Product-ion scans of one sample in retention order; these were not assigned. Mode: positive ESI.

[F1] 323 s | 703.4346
363.213	1.00
364.217	0.42
233.111	0.16
391.243	0.16
361.194	0.15
365.224	0.11
375.212	0.10
392.250	0.07
343.185	0.05
362.202	0.05
367.239	0.05
323.218	0.05
393.258	0.05
107.084	0.05

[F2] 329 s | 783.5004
415.245	1.00
391.244	0.31
416.247	0.31
387.211	0.11
413.227	0.10
417.251	0.09
389.227	0.07
392.248	0.06
119.083	0.05
418.239	0.04
393.248	0.04
181.098	0.04
389.319	0.04
388.220	0.04

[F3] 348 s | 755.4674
389.229	1.00
390.235	0.25
413.229	0.20
403.248	0.17
419.277	0.14
391.238	0.13
259.130	0.12
415.239	0.12
371.219	0.11
359.215	0.09
376.220	0.09
375.215	0.09
381.209	0.08
405.256	0.08

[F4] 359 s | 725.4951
359.218	1.00
389.229	0.46
389.265	0.37
360.223	0.22
391.245	0.16
390.234	0.14
390.270	0.10
361.195	0.10
361.232	0.06
405.256	0.05
369.207	0.04
403.245	0.04
402.234	0.04
362.204	0.04

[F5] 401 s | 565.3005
339.287	1.00
340.290	0.32
565.297	0.17
249.003	0.13
382.296	0.08
467.327	0.07
327.155	0.06
194.123	0.06
230.994	0.06
548.402	0.06
107.080	0.06
381.296	0.05
270.128	0.05
162.099	0.05

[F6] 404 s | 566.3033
339.286	1.00
340.290	0.32
248.998	0.13
382.296	0.10
230.994	0.09
469.266	0.08
203.141	0.08
119.083	0.07
149.023	0.07
246.120	0.07
157.103	0.07
159.075	0.07
216.137	0.07
441.279	0.06

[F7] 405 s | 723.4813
373.235	1.00
374.237	0.26
397.233	0.12
375.246	0.11
398.247	0.06
165.091	0.04
399.235	0.04
403.243	0.03
400.252	0.03
193.090	0.03
121.064	0.03

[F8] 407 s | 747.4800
397.235	1.00
373.235	0.45
398.237	0.29
374.237	0.13
399.249	0.09
375.248	0.05
355.229	0.03

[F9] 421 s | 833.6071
485.343	1.00
482.380	0.50
486.347	0.32
483.376	0.20
371.248	0.14
395.308	0.14
353.207	0.14
372.253	0.13
487.350	0.13
485.435	0.12
401.272	0.12
482.285	0.12
483.314	0.10
484.261	0.09

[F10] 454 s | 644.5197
262.251	1.00
500.482	0.96
518.489	0.92
501.487	0.62
519.496	0.61
520.502	0.28
337.102	0.24
335.256	0.23
148.090	0.19
184.982	0.17
280.263	0.17
332.302	0.17
334.317	0.17
340.297	0.16

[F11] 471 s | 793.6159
413.322	1.00
414.327	0.20
403.281	0.18
371.253	0.09
372.258	0.05
404.283	0.04
411.306	0.04
415.329	0.03

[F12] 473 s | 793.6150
413.323	1.00
403.278	0.27
414.327	0.27
371.256	0.16
411.307	0.09
415.327	0.07
412.311	0.05
461.307	0.03
337.099	0.03
414.158	0.03
382.122	0.03

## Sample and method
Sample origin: Porites
MS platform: maXis
Study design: Coral (Porites) samples were collected to allow 3D visualization of the coral metabolome.
Material: coral tissue
Dataset: 3D Coral Metabolomics
